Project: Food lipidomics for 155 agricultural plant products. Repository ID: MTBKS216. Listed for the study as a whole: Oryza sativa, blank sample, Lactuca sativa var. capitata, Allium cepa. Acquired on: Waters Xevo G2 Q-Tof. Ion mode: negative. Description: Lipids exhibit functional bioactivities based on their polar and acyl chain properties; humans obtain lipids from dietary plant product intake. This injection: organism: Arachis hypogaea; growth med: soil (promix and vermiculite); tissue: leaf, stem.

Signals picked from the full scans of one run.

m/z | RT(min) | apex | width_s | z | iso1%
1010.554 | 5.19 | 4.1e2 | 7 | - | -
322.715 | 5.21 | 7.3e2 | 6 | - | -
219.847 | 5.21 | 6.0e2 | 9 | - | -
199.805 | 5.21 | 5.5e2 | 5 | - | -
984.544 | 5.21 | 4.5e2 | 10 | - | -
134.895 | 5.21 | 3.0e2 | 9 | - | -
1074.390 | 5.21 | 2.9e2 | 5 | - | -
1027.573 | 5.21 | 2.1e2 | 15 | - | -
1013.551 | 5.23 | 5.2e2 | 11 | - | -
1565.008 | 5.23 | 4.4e2 | 6 | - | -
320.718 | 5.23 | 3.6e2 | 12 | - | -
1097.471 | 5.23 | 3.3e2 | 7 | - | -
958.524 | 5.24 | 7.8e2 | 10 | - | -
1034.573 | 5.24 | 2.7e2 | 10 | - | -
992.585 | 5.27 | 4.2e2 | 8 | - | -
979.526 | 5.27 | 3.0e2 | 10 | - | -
1061.564 | 5.27 | 2.3e2 | 11 | - | -
1004.550 | 5.31 | 9.3e2 | 9 | - | -
1007.543 | 5.31 | 8.8e2 | 9 | - | -
1021.550 | 5.31 | 6.3e2 | 10 | - | -
1029.575 | 5.31 | 5.7e2 | 6 | - | -
995.550 | 5.31 | 4.8e2 | 8 | - | -
996.574 | 5.31 | 4.3e2 | 11 | - | -
1046.593 | 5.31 | 2.3e2 | 10 | - | -
1049.539 | 5.34 | 5.9e2 | 12 | - | -
144.881 | 5.34 | 5.4e2 | 25 | - | -
1026.566 | 5.34 | 4.4e2 | 15 | - | -
703.308 | 5.37 | 5.2e2 | 5 | - | -
673.488 | 5.37 | 5.0e2 | 11 | - | -
1076.558 | 5.37 | 2.1e2 | 9 | - | -
1011.566 | 5.39 | 9.1e2 | 12 | 1 | 97
690.585 | 5.39 | 8.7e2 | 4 | - | -
219.844 | 5.39 | 2.0e2 | 6 | - | -
1035.573 | 5.40 | 4.6e2 | 16 | - | -
907.690 | 5.42 | 4.6e2 | 6 | - | -
983.547 | 5.42 | 2.9e2 | 8 | - | -
864.651 | 5.43 | 4.0e2 | 6 | - | -
714.618 | 5.43 | 3.0e2 | 3 | - | -
729.597 | 5.45 | 9.3e2 | 4 | - | -
666.601 | 5.45 | 9.1e2 | 4 | - | -
922.632 | 5.45 | 7.4e2 | 3 | - | -
673.477 | 5.45 | 7.1e2 | 13 | - | -
985.660 | 5.45 | 5.2e2 | 5 | - | -
698.489 | 5.46 | 7.5e2 | 6 | - | -
730.610 | 5.46 | 6.2e2 | 3 | - | -
827.590 | 5.46 | 4.9e2 | 5 | - | -
486.469 | 5.46 | 3.5e2 | 7 | - | -
693.461 | 5.47 | 6.5e2 | 5 | - | -
884.636 | 5.47 | 4.3e2 | 6 | - | -
700.500 | 5.47 | 3.2e2 | 8 | - | -
191.016 | 5.47 | 2.8e2 | 3 | - | -
801.596 | 5.47 | 9.3e2 | 7 | - | -
672.472 | 5.47 | 9.2e2 | 15 | - | -
669.455 | 5.47 | 8.4e2 | 13 | - | -
109.040 | 5.47 | 8.2e2 | 6 | - | -
670.449 | 5.47 | 2.8e2 | 8 | - | -
826.646 | 5.47 | 2.4e2 | 2 | - | -
146.881 | 5.47 | 2.0e2 | 4 | - | -
783.587 | 5.49 | 7.2e2 | 4 | - | -
795.587 | 5.49 | 6.8e2 | 5 | - | -
560.477 | 5.49 | 4.3e2 | 5 | - | -
1065.558 | 5.50 | 2.3e2 | 6 | - | -
559.483 | 5.51 | 6.4e2 | 7 | - | -
1010.574 | 5.51 | 5.4e2 | 5 | - | -
935.527 | 5.51 | 4.2e2 | 5 | - | -
1085.581 | 5.53 | 2.0e2 | 7 | - | -
1013.580 | 5.55 | 9.1e2 | 4 | - | -
1049.543 | 5.55 | 8.2e2 | 4 | - | -
992.550 | 5.55 | 7.0e2 | 8 | - | -
1026.555 | 5.55 | 6.1e2 | 6 | - | -
931.513 | 5.55 | 5.8e2 | 7 | - | -
980.547 | 5.55 | 5.5e2 | 5 | - | -
1077.584 | 5.55 | 4.0e2 | 4 | - | -
322.715 | 5.55 | 3.9e2 | 23 | - | -
1034.536 | 5.55 | 3.8e2 | 7 | - | -
1020.567 | 5.55 | 3.8e2 | 5 | - | -
1017.556 | 5.55 | 2.9e2 | 8 | - | -
1423.973 | 5.56 | 9.2e2 | 7 | - | -
195.811 | 5.56 | 7.6e2 | 11 | - | -
1055.532 | 5.56 | 7.2e2 | 6 | - | -
1081.412 | 5.56 | 6.4e2 | 5 | - | -
1009.553 | 5.56 | 6.0e2 | 5 | - | -
982.551 | 5.56 | 5.7e2 | 6 | - | -
320.714 | 5.56 | 5.1e2 | 8 | - | -
199.804 | 5.56 | 4.8e2 | 8 | - | -
981.535 | 5.56 | 4.7e2 | 6 | - | -
134.896 | 5.56 | 4.6e2 | 6 | - | -
1025.552 | 5.56 | 4.1e2 | 7 | - | -
1037.563 | 5.56 | 3.7e2 | 7 | - | -
200.857 | 5.56 | 2.3e2 | 9 | - | -
1058.560 | 5.56 | 2.1e2 | 6 | - | -
691.427 | 5.58 | 8.9e2 | 6 | - | -
1004.569 | 5.58 | 7.7e2 | 6 | - | -
1037.458 | 5.58 | 6.6e2 | 4 | - | -
961.546 | 5.58 | 5.9e2 | 9 | - | -
1426.980 | 5.58 | 4.1e2 | 4 | - | -
1565.000 | 5.58 | 4.0e2 | 7 | - | -
1021.588 | 5.58 | 4.0e2 | 5 | - | -
1044.578 | 5.58 | 3.7e2 | 6 | - | -
1022.519 | 5.58 | 3.6e2 | 6 | - | -
1045.599 | 5.58 | 3.1e2 | 7 | - | -
1020.512 | 5.58 | 2.6e2 | 4 | - | -
162.841 | 5.58 | 2.0e2 | 8 | - | -
219.841 | 5.60 | 6.8e2 | 7 | - | -
1028.576 | 5.60 | 2.9e2 | 7 | - | -
1005.521 | 5.62 | 7.8e2 | 3 | - | -
144.924 | 5.62 | 3.5e2 | 8 | - | -
828.610 | 5.63 | 5.3e2 | 3 | - | -
714.624 | 5.64 | 7.2e2 | 4 | - | -
638.591 | 5.64 | 6.2e2 | 4 | - | -
324.710 | 5.64 | 4.1e2 | 8 | - | -
732.616 | 5.64 | 2.8e2 | 4 | - | -
556.475 | 5.65 | 8.5e2 | 4 | 1 | 39
873.629 | 5.65 | 8.4e2 | 5 | - | -
637.588 | 5.65 | 5.6e2 | 6 | - | -
123.058 | 5.65 | 3.1e2 | 2 | - | -
779.612 | 5.66 | 3.6e2 | 4 | - | -
1055.734 | 5.66 | 2.8e2 | 5 | - | -
872.620 | 5.67 | 9.3e2 | 5 | - | -
898.642 | 5.67 | 6.6e2 | 6 | - | -
876.662 | 5.67 | 5.7e2 | 4 | - | -
802.566 | 5.67 | 5.6e2 | 5 | 1 | 48
694.444 | 5.67 | 3.5e2 | 3 | - | -
542.458 | 5.67 | 2.5e2 | 8 | - | -
650.611 | 5.67 | 2.3e2 | 4 | - | -
856.626 | 5.67 | 2.2e2 | 5 | - | -
899.640 | 5.67 | 6.9e2 | 4 | - | -
561.490 | 5.67 | 5.6e2 | 6 | - | -
795.613 | 5.67 | 3.0e2 | 5 | - | -
1069.731 | 5.67 | 2.8e2 | 4 | - | -
785.615 | 5.67 | 2.1e2 | 6 | - | -
699.493 | 5.69 | 7.6e2 | 10 | - | -
765.646 | 5.69 | 7.6e2 | 5 | - | -
810.592 | 5.69 | 2.7e2 | 5 | - | -
686.589 | 5.69 | 2.4e2 | 3 | - | -
874.650 | 5.71 | 6.6e2 | 5 | 1 | 82
879.664 | 5.71 | 2.9e2 | 6 | - | -
1025.739 | 5.72 | 9.2e2 | 6 | 1 | 55
887.646 | 5.72 | 8.7e2 | 9 | - | -
320.721 | 5.72 | 4.6e2 | 7 | - | -
954.743 | 5.72 | 3.9e2 | 7 | - | -
821.561 | 5.72 | 3.6e2 | 9 | - | -
700.507 | 5.72 | 3.2e2 | 6 | - | -
984.705 | 5.74 | 8.5e2 | 6 | - | -
134.895 | 5.74 | 2.7e2 | 7 | - | -
180.838 | 5.76 | 8.7e2 | 11 | - | -
724.655 | 5.76 | 4.2e2 | 5 | - | -
830.576 | 5.76 | 2.7e2 | 7 | - | -
1027.714 | 5.76 | 2.3e2 | 7 | - | -
860.622 | 5.82 | 4.3e2 | 7 | - | -
899.641 | 5.83 | 7.0e2 | 7 | - | -
1002.754 | 5.83 | 4.9e2 | 7 | - | -
885.641 | 5.83 | 3.5e2 | 8 | - | -
142.885 | 5.83 | 3.2e2 | 23 | - | -
826.558 | 5.83 | 2.6e2 | 9 | - | -
1096.719 | 5.84 | 7.3e2 | 4 | - | -
896.674 | 5.84 | 2.9e2 | 5 | - | -
697.479 | 5.85 | 8.5e2 | 15 | - | -
1071.724 | 5.85 | 7.8e2 | 3 | 1 | 35
699.502 | 5.85 | 6.4e2 | 6 | - | -
952.506 | 5.85 | 4.0e2 | 8 | - | -
677.546 | 5.85 | 3.4e2 | 3 | - | -
803.554 | 5.86 | 4.7e2 | 3 | - | -
547.466 | 5.86 | 4.4e2 | 6 | - | -
1193.691 | 5.86 | 3.8e2 | 3 | - | -
144.878 | 5.86 | 2.7e2 | 4 | - | -
699.631 | 5.87 | 5.3e2 | 3 | - | -
874.623 | 5.87 | 4.7e2 | 5 | - | -
136.052 | 5.87 | 3.8e2 | 4 | - | -
951.512 | 5.87 | 3.2e2 | 5 | - | -
130.044 | 5.88 | 5.9e2 | 2 | - | -
715.624 | 5.88 | 5.1e2 | 4 | - | -
670.455 | 5.88 | 4.3e2 | 3 | - | -
798.612 | 5.88 | 3.8e2 | 4 | - | -
754.647 | 5.88 | 3.1e2 | 4 | - | -
1002.738 | 5.88 | 3.0e2 | 2 | - | -
854.704 | 5.89 | 3.4e2 | 2 | - | -
767.658 | 5.89 | 6.4e2 | 3 | - | -
802.557 | 5.89 | 6.3e2 | 4 | - | -
195.813 | 5.89 | 6.2e2 | 3 | - | -
774.545 | 5.89 | 3.0e2 | 4 | - | -
796.612 | 5.89 | 3.0e2 | 2 | - | -
952.536 | 5.89 | 2.4e2 | 2 | - | -
721.615 | 5.89 | 5.3e2 | 4 | - | -
800.620 | 5.89 | 3.5e2 | 5 | - | -
918.697 | 5.89 | 3.5e2 | 4 | - | -
123.059 | 5.89 | 2.6e2 | 3 | - | -
848.623 | 5.89 | 2.3e2 | 5 | - | -
180.841 | 5.90 | 8.9e2 | 9 | - | -
782.600 | 5.90 | 7.4e2 | 2 | - | -
688.607 | 5.90 | 6.1e2 | 4 | - | -
144.883 | 5.90 | 5.6e2 | 7 | - | -
699.493 | 5.90 | 8.6e2 | 4 | - | -
768.660 | 5.90 | 5.0e2 | 2 | - | -
771.644 | 5.90 | 2.4e2 | 3 | - | -
669.450 | 5.91 | 8.5e2 | 24 | - | -
1013.680 | 5.91 | 3.0e2 | 2 | - | -
121.040 | 5.91 | 2.8e2 | 4 | - | -
1057.752 | 5.91 | 2.3e2 | 6 | - | -
908.689 | 5.91 | 2.0e2 | 3 | - | -
912.668 | 5.91 | 6.3e2 | 1 | - | -
702.595 | 5.91 | 5.9e2 | 1 | - | -
895.662 | 5.91 | 5.5e2 | 2 | - | -
221.843 | 5.91 | 3.5e2 | 2 | - | -
748.651 | 5.91 | 2.7e2 | 2 | - | -
890.682 | 5.92 | 8.4e2 | 5 | - | -
527.449 | 5.92 | 6.3e2 | 2 | - | -
1002.756 | 5.92 | 2.8e2 | 2 | - | -
1012.685 | 5.92 | 7.1e2 | 1 | - | -
856.639 | 5.92 | 5.6e2 | 3 | - | -
703.606 | 5.92 | 5.1e2 | 3 | - | -
673.472 | 5.92 | 4.4e2 | 6 | - | -
142.883 | 5.92 | 4.0e2 | 2 | - | -
136.055 | 5.92 | 2.6e2 | 5 | - | -
793.430 | 5.92 | 2.1e2 | 3 | - | -
299.199 | 5.93 | 8.5e2 | 5 | - | -
731.610 | 5.93 | 8.4e2 | 4 | 1 | 67
1055.734 | 5.93 | 8.1e2 | 4 | 1 | 64
573.488 | 5.94 | 9.3e2 | 5 | - | -
852.696 | 5.94 | 7.8e2 | 4 | - | -
199.807 | 5.94 | 2.4e2 | 4 | - | -
299.205 | 5.96 | 8.4e2 | 10 | - | -
913.673 | 5.96 | 3.5e2 | 6 | - | -
811.619 | 5.96 | 3.0e2 | 7 | - | -
664.620 | 5.97 | 9.4e2 | 4 | - | -
897.682 | 5.97 | 4.1e2 | 8 | - | -
853.688 | 5.97 | 2.3e2 | 4 | - | -
543.487 | 5.97 | 5.7e2 | 6 | 1 | 47
876.616 | 5.98 | 6.2e2 | 3 | - | -
935.724 | 5.98 | 4.4e2 | 4 | - | -
159.979 | 5.98 | 3.7e2 | 9 | - | -
923.686 | 5.99 | 4.0e2 | 6 | - | -
1044.706 | 5.99 | 2.4e2 | 8 | 1 | 93
920.691 | 6.00 | 7.5e2 | 6 | 1 | 59
838.632 | 6.00 | 7.5e2 | 6 | - | -
589.487 | 6.00 | 7.4e2 | 6 | - | -
922.706 | 6.00 | 7.3e2 | 4 | - | -
697.480 | 6.00 | 4.9e2 | 9 | 1 | 60
948.717 | 6.00 | 3.6e2 | 5 | - | -
1044.684 | 6.00 | 2.2e2 | 6 | - | -
862.635 | 6.01 | 2.5e2 | 5 | - | -
134.895 | 6.01 | 2.2e2 | 7 | - | -
598.550 | 6.01 | 2.1e2 | 3 | - | -
926.559 | 6.02 | 4.5e2 | 5 | - | -
912.642 | 6.02 | 4.4e2 | 7 | - | -
835.613 | 6.02 | 4.4e2 | 5 | 1 | 81
696.471 | 6.02 | 3.9e2 | 6 | - | -
1087.751 | 6.02 | 2.6e2 | 4 | - | -
938.536 | 6.04 | 8.8e2 | 6 | - | -
437.437 | 6.04 | 8.3e2 | 6 | - | -
924.603 | 6.04 | 2.2e2 | 6 | - | -
121.036 | 6.04 | 2.1e2 | 10 | - | -
747.607 | 6.06 | 8.8e2 | 5 | - | -
180.838 | 6.06 | 8.1e2 | 12 | - | -
954.531 | 6.08 | 3.5e2 | 9 | - | -
423.411 | 6.08 | 3.4e2 | 5 | - | -
134.038 | 6.08 | 3.0e2 | 6 | - | -
670.438 | 6.08 | 2.3e2 | 9 | - | -
1083.769 | 6.11 | 6.8e2 | 7 | - | -
670.454 | 6.11 | 3.6e2 | 11 | - | -
629.569 | 6.11 | 2.5e2 | 6 | - | -
1071.715 | 6.12 | 5.8e2 | 4 | - | -
673.482 | 6.12 | 5.3e2 | 5 | - | -
743.669 | 6.12 | 3.7e2 | 4 | - | -
696.649 | 6.12 | 3.6e2 | 6 | - | -
628.575 | 6.12 | 3.0e2 | 8 | - | -
698.480 | 6.12 | 2.8e2 | 5 | - | -
730.644 | 6.14 | 5.8e2 | 4 | - | -
666.642 | 6.14 | 5.6e2 | 4 | - | -
1073.721 | 6.14 | 5.5e2 | 7 | - | -
759.642 | 6.14 | 4.7e2 | 8 | - | -
106.041 | 6.14 | 3.6e2 | 6 | - | -
885.594 | 6.14 | 2.3e2 | 7 | - | -
1072.741 | 6.15 | 4.0e2 | 5 | - | -
696.461 | 6.15 | 3.2e2 | 5 | - | -
1057.753 | 6.17 | 5.7e2 | 10 | - | -
741.641 | 6.17 | 4.9e2 | 6 | - | -
886.650 | 6.17 | 3.5e2 | 7 | - | -
747.633 | 6.17 | 3.4e2 | 8 | - | -
109.043 | 6.19 | 6.1e2 | 5 | - | -
699.503 | 6.19 | 5.7e2 | 7 | - | -
678.639 | 6.19 | 3.6e2 | 4 | - | -
802.547 | 6.19 | 2.5e2 | 4 | - | -
874.679 | 6.20 | 4.4e2 | 3 | - | -
1130.685 | 6.20 | 2.9e2 | 5 | - | -
101.935 | 6.20 | 2.7e2 | 5 | - | -
148.046 | 6.20 | 2.1e2 | 3 | - | -
877.660 | 6.21 | 8.1e2 | 6 | - | -
899.738 | 6.21 | 5.3e2 | 4 | - | -
1097.747 | 6.23 | 3.4e2 | 4 | - | -
853.656 | 6.23 | 2.9e2 | 5 | - | -
693.575 | 6.24 | 6.1e2 | 7 | - | -
195.813 | 6.24 | 5.5e2 | 18 | - | -
937.725 | 6.24 | 4.4e2 | 5 | - | -
827.635 | 6.24 | 3.6e2 | 4 | - | -
963.724 | 6.24 | 2.9e2 | 4 | - | -
182.839 | 6.24 | 2.4e2 | 3 | - | -
696.470 | 6.25 | 6.1e2 | 7 | - | -
1059.748 | 6.25 | 3.7e2 | 11 | - | -
1091.730 | 6.25 | 3.5e2 | 2 | - | -
134.036 | 6.25 | 2.2e2 | 7 | - | -
137.036 | 6.25 | 2.2e2 | 3 | - | -
916.689 | 6.25 | 3.5e2 | 6 | - | -
1441.911 | 6.25 | 9.3e2 | 6 | - | -
693.586 | 6.25 | 8.6e2 | 4 | - | -
1443.926 | 6.25 | 4.7e2 | 1 | 1 | 39
698.470 | 6.25 | 3.1e2 | 5 | - | -
1102.770 | 6.26 | 6.2e2 | 3 | - | -
1092.748 | 6.26 | 6.0e2 | 2 | 1 | 80
900.685 | 6.26 | 3.8e2 | 4 | - | -
146.881 | 6.26 | 2.3e2 | 2 | - | -
746.621 | 6.26 | 2.3e2 | 3 | - | -
659.564 | 6.27 | 5.6e2 | 2 | - | -
187.946 | 6.27 | 2.5e2 | 4 | - | -
1442.918 | 6.27 | 9.5e2 | 9 | - | -
299.199 | 6.27 | 7.3e2 | 4 | - | -
871.648 | 6.27 | 4.7e2 | 2 | - | -
904.679 | 6.27 | 3.8e2 | 2 | - | -
142.883 | 6.27 | 3.7e2 | 13 | - | -
199.806 | 6.28 | 5.1e2 | 5 | - | -
320.716 | 6.28 | 3.3e2 | 11 | - | -
699.497 | 6.28 | 5.8e2 | 6 | - | -
693.452 | 6.28 | 4.0e2 | 4 | - | -
694.577 | 6.28 | 3.7e2 | 2 | - | -
875.653 | 6.29 | 3.9e2 | 6 | - | -
197.809 | 6.29 | 8.7e2 | 7 | - | -
996.698 | 6.29 | 3.6e2 | 2 | - | -
986.742 | 6.29 | 3.0e2 | 1 | - | -
872.655 | 6.29 | 2.6e2 | 3 | - | -
106.042 | 6.29 | 2.6e2 | 3 | - | -
871.562 | 6.29 | 8.9e2 | 6 | 1 | 22
697.470 | 6.29 | 8.6e2 | 3 | - | -
902.682 | 6.29 | 4.3e2 | 3 | - | -
877.665 | 6.29 | 3.9e2 | 1 | 1 | 54
938.526 | 6.29 | 3.1e2 | 2 | - | -
1080.775 | 6.29 | 2.8e2 | 4 | - | -
876.643 | 6.29 | 2.4e2 | 4 | - | -
904.658 | 6.30 | 4.7e2 | 1 | - | -
159.973 | 6.30 | 4.0e2 | 3 | - | -
1092.736 | 6.30 | 5.1e2 | 1 | - | -
1443.970 | 6.30 | 3.3e2 | 2 | - | -
831.578 | 6.30 | 2.7e2 | 4 | - | -
906.655 | 6.30 | 2.4e2 | 1 | - | -
842.647 | 6.31 | 6.3e2 | 2 | - | -
144.882 | 6.31 | 5.6e2 | 7 | - | -
1055.774 | 6.31 | 5.5e2 | 4 | - | -
931.672 | 6.31 | 5.1e2 | 6 | - | -
560.474 | 6.31 | 3.0e2 | 2 | - | -
1074.740 | 6.31 | 2.9e2 | 2 | - | -
187.941 | 6.31 | 2.3e2 | 3 | - | -
191.020 | 6.31 | 2.2e2 | 2 | - | -
898.658 | 6.31 | 2.0e2 | 1 | - | -
904.649 | 6.32 | 5.6e2 | 6 | 1 | 45
1443.909 | 6.32 | 2.8e2 | 4 | - | -
1056.794 | 6.33 | 4.5e2 | 4 | - | -
636.484 | 6.33 | 4.4e2 | 3 | - | -
1047.733 | 6.34 | 4.2e2 | 3 | 1 | 81
1055.763 | 6.35 | 7.8e2 | 2 | - | -
699.489 | 6.35 | 7.4e2 | 6 | - | -
640.563 | 6.35 | 7.3e2 | 3 | - | -
693.449 | 6.35 | 5.2e2 | 5 | - | -
299.203 | 6.35 | 4.3e2 | 2 | - | -
769.438 | 6.35 | 3.2e2 | 3 | - | -
673.475 | 6.36 | 7.3e2 | 2 | - | -
885.686 | 6.36 | 5.5e2 | 2 | 1 | 48
130.039 | 6.36 | 5.1e2 | 2 | - | -
937.541 | 6.36 | 8.3e2 | 1 | - | -
802.561 | 6.36 | 7.7e2 | 2 | - | -
710.676 | 6.36 | 6.9e2 | 2 | - | -
916.684 | 6.36 | 4.0e2 | 4 | - | -
871.650 | 6.36 | 8.2e2 | 3 | - | -
195.810 | 6.36 | 6.1e2 | 3 | - | -
640.575 | 6.37 | 4.1e2 | 6 | - | -
938.524 | 6.37 | 4.0e2 | 2 | - | -
764.601 | 6.37 | 2.5e2 | 2 | - | -
124.050 | 6.37 | 2.1e2 | 3 | - | -
694.454 | 6.37 | 4.0e2 | 2 | - | -
800.546 | 6.37 | 3.9e2 | 3 | - | -
219.847 | 6.37 | 3.5e2 | 4 | - | -
701.510 | 6.37 | 3.4e2 | 2 | - | -
324.711 | 6.37 | 2.9e2 | 2 | - | -
718.630 | 6.37 | 2.3e2 | 1 | - | -
748.638 | 6.38 | 4.2e2 | 3 | - | -
1075.741 | 6.38 | 3.2e2 | 2 | - | -
747.659 | 6.38 | 6.9e2 | 3 | - | -
322.705 | 6.38 | 4.9e2 | 2 | - | -
734.457 | 6.38 | 4.8e2 | 4 | - | -
187.939 | 6.38 | 3.3e2 | 1 | - | -
1199.835 | 6.38 | 2.9e2 | 2 | 1 | 59
706.585 | 6.38 | 2.4e2 | 3 | - | -
1091.729 | 6.38 | 2.2e2 | 2 | - | -
870.641 | 6.39 | 6.7e2 | 2 | - | -
678.561 | 6.39 | 6.1e2 | 3 | - | -
828.654 | 6.39 | 4.4e2 | 5 | - | -
830.594 | 6.39 | 2.4e2 | 2 | - | -
1103.727 | 6.39 | 2.2e2 | 1 | - | -
1100.758 | 6.39 | 2.9e2 | 2 | - | -
101.935 | 6.39 | 2.8e2 | 1 | - | -
696.469 | 6.40 | 5.4e2 | 5 | - | -
1075.754 | 6.40 | 5.4e2 | 1 | 1 | 66
